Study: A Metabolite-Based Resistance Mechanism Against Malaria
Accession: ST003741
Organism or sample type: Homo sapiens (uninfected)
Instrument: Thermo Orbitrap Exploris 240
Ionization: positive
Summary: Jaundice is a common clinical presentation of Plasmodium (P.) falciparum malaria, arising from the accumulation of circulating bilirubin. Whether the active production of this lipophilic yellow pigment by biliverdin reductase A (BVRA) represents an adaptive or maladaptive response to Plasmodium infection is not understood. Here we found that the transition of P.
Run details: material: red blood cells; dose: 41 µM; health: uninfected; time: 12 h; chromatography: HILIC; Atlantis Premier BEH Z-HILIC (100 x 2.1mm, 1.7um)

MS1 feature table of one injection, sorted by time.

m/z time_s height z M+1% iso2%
681.494 44 2.1e6 2 68 -
615.454 44 1.9e6 2 63 -
703.507 44 1.9e6 2 69 -
725.519 44 1.5e6 2 70 -
60.044 44 1.2e6 - - -
462.352 44 1.1e6 2 66 -
403.232 44 1.0e6 - - -
769.545 44 7.8e5 2 83 -
462.378 44 7.7e5 - - -
450.414 44 7.6e5 - - -
522.399 44 7.4e5 - - -
526.430 45 4.7e7 1 26 4
482.404 45 4.4e7 1 26 5
570.456 45 4.1e7 1 30 6
438.378 45 3.9e7 1 23 3
394.352 45 3.3e7 1 21 2
614.483 45 3.2e7 1 32 7
658.509 45 2.2e7 1 34 8
350.326 45 2.0e7 1 18 2
554.462 45 1.6e7 1 31 6
510.435 45 1.6e7 1 28 5
466.409 45 1.5e7 1 27 4
702.535 45 1.4e7 1 40 10
598.488 45 1.3e7 1 34 8
422.383 45 1.3e7 1 24 4
642.514 45 1.1e7 1 43 8
746.561 45 8.3e6 1 42 13
378.357 45 8.1e6 1 25 -
686.540 45 7.5e6 1 42 9
730.566 45 7.1e6 1 40 8
377.325 45 5.0e6 1 20 -
790.587 45 4.8e6 1 46 12
556.441 45 4.1e6 1 32 -
470.350 45 3.3e6 2 52 -
408.368 45 3.0e6 1 26 -
774.592 45 2.9e6 1 54 14
492.363 45 2.9e6 2 64 -
600.467 45 2.8e6 1 30 -
452.394 45 2.8e6 1 28 -
672.524 45 2.5e6 1 36 -
